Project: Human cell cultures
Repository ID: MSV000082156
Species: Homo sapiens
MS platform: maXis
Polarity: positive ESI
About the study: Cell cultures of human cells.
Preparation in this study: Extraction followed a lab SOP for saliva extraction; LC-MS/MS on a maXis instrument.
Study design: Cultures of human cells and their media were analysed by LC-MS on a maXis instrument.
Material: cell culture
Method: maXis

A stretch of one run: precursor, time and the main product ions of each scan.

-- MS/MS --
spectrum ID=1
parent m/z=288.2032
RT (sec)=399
                 M/Z    RelativeIntensity
            107.0464                  110
            119.0607                   74
            119.0845                 1000
            135.0790                  576
            136.0837                  104
            136.1113                   97
            147.0272                   73
            168.0376                   74

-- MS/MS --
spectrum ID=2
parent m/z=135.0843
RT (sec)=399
                 M/Z    RelativeIntensity
             95.0508                  189
            102.5162                   97
            107.0446                  245
            135.0822                 1000

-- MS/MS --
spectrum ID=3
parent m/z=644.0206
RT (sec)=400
                 M/Z    RelativeIntensity
            136.0709                  378
            309.8310                  805
            321.2472                  732
            355.1601                  842
            371.9882                  781
            466.7177                  829
            524.6929                  622
            560.7486                 1000
            624.3990                  232
            641.2795                  476

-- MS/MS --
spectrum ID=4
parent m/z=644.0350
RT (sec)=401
                 M/Z    RelativeIntensity
            105.1060                  433
            158.9842                  598
            204.1891                 1000
            319.2234                  928
            323.1954                  505
            513.7837                  351
            585.1947                  546
            642.3722                  464

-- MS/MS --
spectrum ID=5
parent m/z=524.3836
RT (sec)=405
                 M/Z    RelativeIntensity
            104.1077                  488
            125.0037                   33
            184.0716                 1000
            185.0738                   88
            506.3605                  158

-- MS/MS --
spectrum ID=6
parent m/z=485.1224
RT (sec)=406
                 M/Z    RelativeIntensity
            209.0420                 1000
            213.2133                  681
            236.9312                  862
            259.9984                  894
            269.8833                  671
            282.0487                  798
            299.0508                  607
            338.1072                  596
            447.1132                  788
            482.3375                  798

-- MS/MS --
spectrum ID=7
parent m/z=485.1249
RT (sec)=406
                 M/Z    RelativeIntensity
            209.0258                  786
            223.0936                  684
            224.0580                  837
            225.1639                 1000
            283.1125                  745
            285.1753                  858
            298.0781                  735
            302.9472                  806
            331.6721                  990
            448.2408                  745

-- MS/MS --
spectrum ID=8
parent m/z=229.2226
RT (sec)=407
                 M/Z    RelativeIntensity
             75.5338                   39
            103.0772                  450
            229.2190                 1000

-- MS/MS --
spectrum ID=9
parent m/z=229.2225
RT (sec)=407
                 M/Z    RelativeIntensity
             80.9469                  335
             89.0637                 1000
            103.0773                  452
            104.0815                  363
            135.1190                  307
            174.9942                  458
            203.0466                  419

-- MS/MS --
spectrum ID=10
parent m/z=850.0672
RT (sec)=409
                 M/Z    RelativeIntensity
             82.9469                  126
            164.9550                  180
            232.9257                  170
            237.9870                  123
            239.0919                  125
            313.1549                  139
            451.9443                  217
            675.9614                  126
            807.9829                 1000
            809.0099                  180

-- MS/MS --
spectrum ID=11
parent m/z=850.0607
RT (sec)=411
                 M/Z    RelativeIntensity
            225.0862                  176
            226.9934                  165
            246.9309                  265
            304.6859                  417
            310.9554                  165
            394.9756                  270
            515.1930                  160
            675.9582                  310
            676.0193                  281
            807.9994                 1000

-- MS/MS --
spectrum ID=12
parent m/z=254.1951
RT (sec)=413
                 M/Z    RelativeIntensity
            135.0878                 1000
            139.9849                  357
            179.0698                  748
            217.0088                  696
            237.2282                  487

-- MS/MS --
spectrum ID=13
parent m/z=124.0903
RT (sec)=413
                 M/Z    RelativeIntensity
            123.0458                   79
            124.0383                  113
            124.0600                  109
            124.0894                 1000

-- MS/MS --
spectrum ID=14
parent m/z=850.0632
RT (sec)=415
                 M/Z    RelativeIntensity
            227.9180                  114
            235.1140                  159
            248.9138                  148
            317.9264                  142
            340.9315                  127
            375.9772                  136
            733.0898                  113
            797.1318                  124
            808.0034                 1000
            809.0041                  293

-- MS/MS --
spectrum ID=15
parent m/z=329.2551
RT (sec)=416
                 M/Z    RelativeIntensity
             95.0849                  978
            111.1165                  858
            132.0918                  730
            189.1392                  730
            199.1389                  688
            202.1676                  695
            207.1360                  872
            215.1860                  681
            246.1559                 1000
            311.2513                  745

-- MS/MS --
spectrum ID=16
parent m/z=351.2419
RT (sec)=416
                 M/Z    RelativeIntensity
             86.0978                  770
            101.0677                  736
            147.0830                  747
            239.1025                  758
            240.7826                  207
            259.1318                 1000
            293.1861                  793
            327.1543                  356
            329.2908                  241

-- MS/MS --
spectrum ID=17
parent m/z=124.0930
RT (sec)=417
                 M/Z    RelativeIntensity
             97.0663                  125
            124.0892                 1000

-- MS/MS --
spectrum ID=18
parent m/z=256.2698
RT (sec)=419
                 M/Z    RelativeIntensity
            125.0307                  739
            125.1342                 1000
            135.1132                  485
            141.0597                  858
            158.9322                  470
            196.9473                  522

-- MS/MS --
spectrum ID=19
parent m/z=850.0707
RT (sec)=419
                 M/Z    RelativeIntensity
            171.1234                  135
            189.0614                  262
            228.1766                  136
            247.0064                  127
            298.9189                  201
            328.9711                  120
            635.9481                  142
            675.9822                  129
            801.8350                  122
            807.9957                 1000

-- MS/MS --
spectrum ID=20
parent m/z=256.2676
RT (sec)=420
                 M/Z    RelativeIntensity
             81.0693                  154
            141.1026                  155
            195.9219                   88
            196.9834                  104
            200.2074                  118
            233.9064                   88
            256.2668                 1000

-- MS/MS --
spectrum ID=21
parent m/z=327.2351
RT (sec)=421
                 M/Z    RelativeIntensity
            151.1202                  386
            267.2609                  124
            289.1702                  300
            327.2355                 1000

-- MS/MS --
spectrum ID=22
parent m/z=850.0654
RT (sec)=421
                 M/Z    RelativeIntensity
            175.9948                  172
            276.9769                  177
            279.9252                  161
            297.9342                  284
            343.7860                  163
            354.2666                  165
            546.4984                  179
            788.8667                  167
            808.0048                 1000
            808.9951                  493

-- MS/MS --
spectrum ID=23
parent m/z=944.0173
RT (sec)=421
                 M/Z    RelativeIntensity
            138.1202                  667
            168.0328                  733
            245.0528                  973
            256.8247                  693
            308.7400                 1000
            458.8351                  507
            523.3000                  933
            864.9130                  533
            907.4915                  920
            941.6473                  840

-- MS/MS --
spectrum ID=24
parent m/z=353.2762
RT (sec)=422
                 M/Z    RelativeIntensity
            184.8894                  305
            203.1549                  102
            222.0463                  610
            293.1589                  337
            313.2892                  952
            330.2870                  278
            331.2708                  471
            331.2984                 1000
            338.3470                  144
            351.2093                   86

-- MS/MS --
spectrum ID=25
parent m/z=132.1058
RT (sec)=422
                 M/Z    RelativeIntensity
             86.0967                 1000
            100.0212                  735
            110.0180                  707
            111.0251                  613
            113.9636                  475
            120.0247                  641

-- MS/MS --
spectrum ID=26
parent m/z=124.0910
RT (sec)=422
                 M/Z    RelativeIntensity
            124.0424                  190
            124.0867                 1000

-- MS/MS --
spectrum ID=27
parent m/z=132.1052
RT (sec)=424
                 M/Z    RelativeIntensity
             86.0993                  342
            111.0297                   23
            113.9675                  145
            132.1024                 1000

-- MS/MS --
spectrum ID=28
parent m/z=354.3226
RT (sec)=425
                 M/Z    RelativeIntensity
            168.0495                  171
            207.1020                  324
            238.0786                  293
            270.0090                   66
            313.3010                  313
            330.0444                  237
            331.2955                  697
            332.3060                  512
            338.3415                  199
            354.3175                 1000

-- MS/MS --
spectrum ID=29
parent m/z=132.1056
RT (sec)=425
                 M/Z    RelativeIntensity
             86.0963                  116
            100.9593                  159
            115.9570                  183
            132.1034                 1000

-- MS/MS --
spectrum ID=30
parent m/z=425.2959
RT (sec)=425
                 M/Z    RelativeIntensity
             80.9499                  962
            151.0922                 1000
            164.0327                  698
            176.0594                  745
            187.1116                  689
            189.0435                  500
            237.1048                  557
            305.2030                  509
            347.3190                  717
            423.2354                  462
